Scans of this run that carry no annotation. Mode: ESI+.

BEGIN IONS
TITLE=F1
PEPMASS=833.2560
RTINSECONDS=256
255.086 100
237.076 99
195.065 92
177.052 37
257.098 22
239.083 13
256.087 13
238.087 13
149.056 12
167.076 9
END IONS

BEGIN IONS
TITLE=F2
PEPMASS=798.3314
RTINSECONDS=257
408.183 100
151.075 96
133.065 46
313.132 32
331.138 22
169.084 20
409.193 18
229.113 14
391.158 11
152.087 8
END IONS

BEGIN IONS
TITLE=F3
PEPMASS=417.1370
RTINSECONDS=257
179.069 100
197.078 69
151.075 48
81.071 18
161.057 14
109.066 10
177.052 10
239.093 9
149.055 9
133.063 7
END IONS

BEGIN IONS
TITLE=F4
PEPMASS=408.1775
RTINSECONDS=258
151.075 100
123.080 21
152.078 12
105.071 11
133.066 11
95.088 4
81.068 4
169.086 4
END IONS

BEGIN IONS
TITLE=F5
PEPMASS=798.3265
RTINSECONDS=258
408.184 100
151.077 75
133.064 36
313.132 24
169.088 21
409.190 15
331.138 15
229.107 14
391.161 8
332.141 7
END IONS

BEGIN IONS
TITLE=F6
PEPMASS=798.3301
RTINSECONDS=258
408.187 100
151.075 85
133.065 40
313.131 26
409.189 22
229.108 17
331.139 16
169.083 15
152.079 12
391.151 6
END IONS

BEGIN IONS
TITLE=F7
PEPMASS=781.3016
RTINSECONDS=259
151.075 100
133.064 73
313.128 29
152.082 14
331.143 13
169.085 13
314.129 12
295.107 10
134.071 10
229.108 8
END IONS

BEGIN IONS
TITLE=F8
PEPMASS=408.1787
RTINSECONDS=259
151.075 100
123.081 18
133.063 13
152.078 9
105.069 8
169.086 5
END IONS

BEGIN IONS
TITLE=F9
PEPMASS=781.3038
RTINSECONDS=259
151.075 100
133.065 93
169.085 30
313.133 27
123.076 14
152.079 13
331.140 11
445.184 8
229.106 7
314.148 6
END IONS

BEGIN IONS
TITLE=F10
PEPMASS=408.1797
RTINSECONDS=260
151.076 100
123.080 18
105.071 12
133.063 12
152.078 8
169.088 5
END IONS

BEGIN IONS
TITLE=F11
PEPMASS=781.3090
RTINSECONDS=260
151.076 100
133.065 70
313.128 24
169.086 18
134.068 13
314.134 10
331.141 9
295.134 9
152.080 9
229.110 8
END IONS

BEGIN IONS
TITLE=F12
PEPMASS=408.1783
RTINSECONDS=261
151.075 100
123.081 27
133.063 19
105.070 16
152.078 13
169.088 5
95.090 4
END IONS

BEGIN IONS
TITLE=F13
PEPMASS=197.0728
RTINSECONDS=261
81.069 100
105.071 23
133.062 14
79.055 9
93.065 7
77.038 7
82.071 5
95.087 5
71.010 5
118.031 4
END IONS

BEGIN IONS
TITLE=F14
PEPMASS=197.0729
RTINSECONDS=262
81.070 100
79.054 23
77.037 21
133.065 18
105.069 17
121.071 8
197.072 7
71.012 6
82.071 6
103.052 6
END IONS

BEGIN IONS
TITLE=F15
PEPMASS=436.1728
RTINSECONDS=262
179.069 100
197.082 38
151.075 20
180.072 14
177.054 6
161.058 5
239.092 5
81.070 5
79.055 4
179.136 4
END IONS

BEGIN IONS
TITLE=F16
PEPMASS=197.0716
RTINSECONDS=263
81.070 100
105.069 23
133.067 18
82.073 12
79.053 11
95.085 9
91.053 8
161.060 8
121.066 7
93.072 6
END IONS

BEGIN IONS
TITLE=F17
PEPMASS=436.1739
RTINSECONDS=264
179.070 100
197.080 34
151.076 13
180.075 8
161.063 8
198.085 7
109.065 7
239.095 4
177.056 4
169.089 3
END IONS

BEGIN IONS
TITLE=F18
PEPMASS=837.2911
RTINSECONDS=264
197.080 100
257.102 76
239.092 66
179.071 39
341.122 16
198.087 10
258.107 10
323.108 10
401.144 10
240.096 8
END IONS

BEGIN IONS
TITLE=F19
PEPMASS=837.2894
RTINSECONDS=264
197.081 100
257.101 88
239.092 68
179.069 41
341.121 18
258.105 12
198.084 12
383.136 9
401.145 8
323.113 7
END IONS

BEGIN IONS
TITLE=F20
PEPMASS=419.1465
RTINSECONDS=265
179.070 100
197.081 90
151.075 57
161.059 22
239.089 15
81.069 14
109.063 13
180.075 12
198.082 9
133.063 8
END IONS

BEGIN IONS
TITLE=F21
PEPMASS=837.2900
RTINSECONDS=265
197.081 100
257.101 82
239.090 62
179.070 38
341.121 17
401.144 10
198.083 9
258.105 9
323.117 9
240.094 7
END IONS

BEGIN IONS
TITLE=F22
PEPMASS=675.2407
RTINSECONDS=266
197.080 100
179.068 43
239.095 32
257.100 23
198.089 10
258.104 6
180.073 6
151.076 4
133.065 4
END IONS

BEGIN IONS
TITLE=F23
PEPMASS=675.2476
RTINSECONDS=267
197.081 100
179.068 55
239.091 21
257.107 15
151.082 11
180.076 11
198.086 10
133.064 7
323.126 6
436.153 5
END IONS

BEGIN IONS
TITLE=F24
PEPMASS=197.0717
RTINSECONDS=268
81.070 100
105.069 23
79.053 17
133.065 13
77.039 10
95.086 10
151.072 8
103.055 7
121.064 6
93.070 5
END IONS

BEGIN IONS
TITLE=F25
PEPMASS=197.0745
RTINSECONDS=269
81.070 100
105.068 28
151.078 22
133.065 20
79.054 16
82.072 7
95.089 7
179.075 6
161.056 6
115.056 6
END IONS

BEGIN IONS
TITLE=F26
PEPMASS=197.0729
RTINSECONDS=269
81.069 100
105.069 48
133.062 29
79.054 27
151.079 14
67.054 11
103.053 8
82.073 8
77.038 8
106.078 8
END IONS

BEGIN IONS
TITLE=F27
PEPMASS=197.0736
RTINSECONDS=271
81.069 100
105.071 35
133.066 26
79.053 22
109.071 13
151.074 13
93.073 9
67.054 7
71.012 7
161.077 7
END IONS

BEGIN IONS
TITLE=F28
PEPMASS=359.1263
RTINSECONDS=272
151.074 100
197.078 39
133.064 33
161.061 31
81.071 30
179.072 28
198.087 11
152.105 10
177.055 9
109.071 7
END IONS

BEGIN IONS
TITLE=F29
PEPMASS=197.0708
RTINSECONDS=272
81.069 100
133.066 37
79.054 34
105.070 33
77.037 21
123.080 11
82.075 9
91.056 9
161.057 9
151.080 8
END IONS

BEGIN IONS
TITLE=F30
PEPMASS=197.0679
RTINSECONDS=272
81.069 100
105.072 36
133.065 26
79.054 13
109.065 11
77.038 7
103.052 6
91.052 6
82.068 5
95.082 5
END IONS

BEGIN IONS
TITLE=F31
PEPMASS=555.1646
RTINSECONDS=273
163.038 100
195.068 42
179.070 25
197.083 25
213.078 17
151.073 16
181.050 13
375.159 11
164.043 10
196.065 9
END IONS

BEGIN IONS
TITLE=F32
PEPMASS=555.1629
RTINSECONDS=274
163.038 100
195.063 34
213.073 26
197.082 19
181.048 14
177.056 11
375.112 7
325.091 6
151.079 6
179.068 6
END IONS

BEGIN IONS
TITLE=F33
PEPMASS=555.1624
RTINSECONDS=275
163.038 100
195.064 37
197.079 24
213.081 23
181.052 18
164.042 12
375.103 12
177.052 11
357.097 7
325.073 7
END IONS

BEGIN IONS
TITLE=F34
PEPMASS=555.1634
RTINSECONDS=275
163.038 100
195.064 39
181.050 21
213.077 18
177.057 18
197.080 15
164.048 8
214.087 8
165.057 7
197.117 6
END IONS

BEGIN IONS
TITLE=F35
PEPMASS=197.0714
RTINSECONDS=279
81.070 100
105.070 49
133.066 45
79.055 21
93.077 13
91.058 12
77.035 11
161.059 11
109.066 11
151.072 9
END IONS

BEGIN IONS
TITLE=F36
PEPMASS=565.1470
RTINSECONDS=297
427.099 100
409.091 66
529.128 64
511.119 61
499.122 42
379.082 40
469.111 40
547.145 39
457.106 36
445.107 31
END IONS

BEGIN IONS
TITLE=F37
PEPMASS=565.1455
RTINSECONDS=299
427.101 100
529.134 76
409.092 56
511.121 56
547.141 56
469.111 39
445.111 35
499.118 35
457.111 34
379.082 30
END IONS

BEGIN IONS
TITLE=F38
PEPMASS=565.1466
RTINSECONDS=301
427.099 100
409.086 80
529.133 80
511.123 71
547.140 51
499.127 46
457.113 41
445.107 38
469.113 36
397.093 34
END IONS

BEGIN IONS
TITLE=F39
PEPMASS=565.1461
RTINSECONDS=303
427.098 100
409.090 72
529.135 70
511.127 67
499.124 45
379.082 37
547.147 36
481.110 29
469.108 28
445.111 24
END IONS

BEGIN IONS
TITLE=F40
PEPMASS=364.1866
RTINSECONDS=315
121.100 100
123.115 50
167.109 22
139.112 21
93.072 17
125.058 12
81.070 11
149.094 11
122.106 7
305.148 6
END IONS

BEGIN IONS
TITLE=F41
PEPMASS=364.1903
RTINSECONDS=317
121.103 100
167.106 48
81.071 24
95.087 23
123.117 22
93.069 21
125.059 18
149.095 17
139.111 15
122.103 15
END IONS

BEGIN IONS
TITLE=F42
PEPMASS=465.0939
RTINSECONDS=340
303.050 100
304.047 20
85.028 12
287.050 6
127.034 5
288.047 5
163.044 4
97.027 4
296.096 4
211.191 3
END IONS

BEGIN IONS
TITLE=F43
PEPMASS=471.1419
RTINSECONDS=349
163.039 100
85.028 37
71.049 25
129.056 17
325.096 15
147.067 9
164.040 6
END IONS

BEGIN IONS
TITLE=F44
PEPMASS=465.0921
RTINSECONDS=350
303.050 100
304.054 13
85.028 11
287.056 8
127.042 5
97.027 4
145.048 3
END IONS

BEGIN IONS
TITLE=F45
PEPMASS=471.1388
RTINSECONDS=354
163.038 100
85.028 43
71.049 29
129.056 21
147.065 7
325.100 6
164.042 4
181.053 4
97.032 3
END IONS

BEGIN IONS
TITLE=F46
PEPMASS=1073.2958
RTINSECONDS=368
357.100 100
177.054 63
375.109 62
195.067 55
163.038 33
339.107 27
181.049 26
376.108 21
358.108 20
325.093 17
END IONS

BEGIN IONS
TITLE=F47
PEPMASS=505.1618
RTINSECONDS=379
147.044 100
179.069 19
165.053 15
309.093 14
148.048 12
291.092 11
163.040 7
161.058 5
177.054 5
133.069 4
END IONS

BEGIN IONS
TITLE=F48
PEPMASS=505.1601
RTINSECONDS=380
147.043 100
309.097 17
179.069 17
165.054 11
291.083 9
148.044 9
161.056 4
163.034 4
310.095 4
249.078 3
END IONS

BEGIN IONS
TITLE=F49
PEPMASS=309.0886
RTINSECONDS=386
147.044 100
119.051 13
81.033 12
163.037 10
148.047 8
85.025 5
97.027 5
165.049 4
147.099 3
279.097 3
END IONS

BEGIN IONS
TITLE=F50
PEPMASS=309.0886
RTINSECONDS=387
147.043 100
119.048 17
163.039 12
81.034 10
148.048 10
85.030 9
165.053 6
179.074 4
69.033 4
91.053 4
END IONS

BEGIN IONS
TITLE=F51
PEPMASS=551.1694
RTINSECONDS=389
177.055 100
178.056 13
339.106 10
321.101 4
163.040 4
149.061 3
195.063 3
END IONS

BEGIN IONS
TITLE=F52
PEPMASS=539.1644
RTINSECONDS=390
179.071 100
181.049 53
197.081 45
163.040 39
161.060 14
180.075 11
151.076 10
198.082 8
377.126 5
81.068 4
END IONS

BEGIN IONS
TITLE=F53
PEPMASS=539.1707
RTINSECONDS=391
179.070 100
197.082 63
181.049 56
163.039 33
161.060 13
151.077 12
180.074 12
198.089 7
182.049 6
133.067 6
END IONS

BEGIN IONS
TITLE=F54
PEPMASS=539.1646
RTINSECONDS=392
179.070 100
197.079 62
181.050 48
163.038 34
151.077 17
180.075 16
161.059 12
164.039 8
198.086 8
133.065 8
END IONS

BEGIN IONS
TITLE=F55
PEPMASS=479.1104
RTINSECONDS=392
317.065 100
318.071 16
85.027 14
127.043 7
163.036 4
145.062 4
319.069 3
END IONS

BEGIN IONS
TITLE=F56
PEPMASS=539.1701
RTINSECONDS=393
179.070 100
197.082 58
181.050 51
163.038 39
151.076 14
180.071 11
161.059 8
198.084 7
182.052 7
81.070 6
END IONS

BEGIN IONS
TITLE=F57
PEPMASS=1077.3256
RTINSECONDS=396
377.124 100
197.082 40
359.112 28
539.177 28
378.126 24
181.048 24
179.070 19
163.038 14
521.160 12
360.119 9
END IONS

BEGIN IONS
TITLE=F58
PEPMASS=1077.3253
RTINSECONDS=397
377.122 100
197.078 46
181.048 32
359.115 26
378.126 23
539.176 21
179.072 12
540.177 10
163.036 9
341.121 9
END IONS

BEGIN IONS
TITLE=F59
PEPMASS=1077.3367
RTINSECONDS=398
377.121 100
197.079 48
378.128 24
179.072 22
359.119 21
181.051 19
539.175 19
341.122 15
521.158 9
540.158 8
END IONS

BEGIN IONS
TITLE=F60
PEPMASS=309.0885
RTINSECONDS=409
163.039 100
164.037 12
147.044 11
145.026 10
83.050 6
121.094 6
93.085 5
135.049 5
107.040 4
END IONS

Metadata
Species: Eremophila hughesii
MS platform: micrOTOF-Q II
Sample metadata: phylogenetic clade: h12; setting: eremean; material: leaf extract
Project: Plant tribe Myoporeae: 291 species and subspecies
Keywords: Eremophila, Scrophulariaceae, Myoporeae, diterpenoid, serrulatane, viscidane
